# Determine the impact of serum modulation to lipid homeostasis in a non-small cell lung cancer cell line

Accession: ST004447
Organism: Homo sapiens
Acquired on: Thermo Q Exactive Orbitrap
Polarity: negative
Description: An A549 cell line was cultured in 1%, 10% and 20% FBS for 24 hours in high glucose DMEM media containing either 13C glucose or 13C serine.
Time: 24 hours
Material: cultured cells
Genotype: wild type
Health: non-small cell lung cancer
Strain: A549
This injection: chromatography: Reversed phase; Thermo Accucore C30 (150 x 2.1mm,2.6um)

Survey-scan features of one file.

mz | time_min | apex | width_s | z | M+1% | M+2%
1071.194 | 34.82 | 6.9e4 | 45 | - | - | -
815.139 | 34.82 | 6.6e4 | 45 | - | - | -
333.938 | 34.82 | 4.5e4 | 45 | - | - | -
724.877 | 34.83 | 1.7e5 | 23 | - | - | -
943.167 | 34.83 | 6.9e4 | 65 | - | - | -
458.869 | 34.83 | 6.0e4 | 37 | - | - | -
570.839 | 34.83 | 4.6e4 | 46 | - | - | -
656.888 | 34.84 | 2.3e5 | 26 | - | - | -
400.910 | 34.85 | 8.2e4 | 28 | - | - | -
662.834 | 34.85 | 8.2e4 | 31 | - | - | -
850.826 | 34.85 | 7.3e4 | 24 | - | - | -
730.822 | 34.85 | 7.1e4 | 19 | - | - | -
798.811 | 34.85 | 6.3e4 | 24 | - | - | -
648.856 | 34.85 | 6.2e4 | 28 | - | - | -
646.859 | 34.86 | 1.7e5 | 35 | - | - | -
468.897 | 34.86 | 1.1e5 | 27 | - | - | -
269.081 | 34.86 | 9.8e4 | 12 | - | - | -
918.815 | 34.86 | 4.4e4 | 11 | - | - | -
249.978 | 34.92 | 1.8e5 | 37 | - | - | -
231.895 | 35.10 | 4.6e4 | 5 | - | - | -
207.931 | 35.15 | 5.7e4 | 29 | - | - | -
718.149 | 35.40 | 8.3e4 | 24 | 1 | 20 | -
654.135 | 35.40 | 6.1e4 | 23 | 1 | 19 | -
305.079 | 35.40 | 4.4e4 | 15 | 1 | 8 | -
782.164 | 35.58 | 7.2e4 | 19 | - | - | -
718.149 | 35.58 | 6.4e4 | 19 | 1 | 21 | -
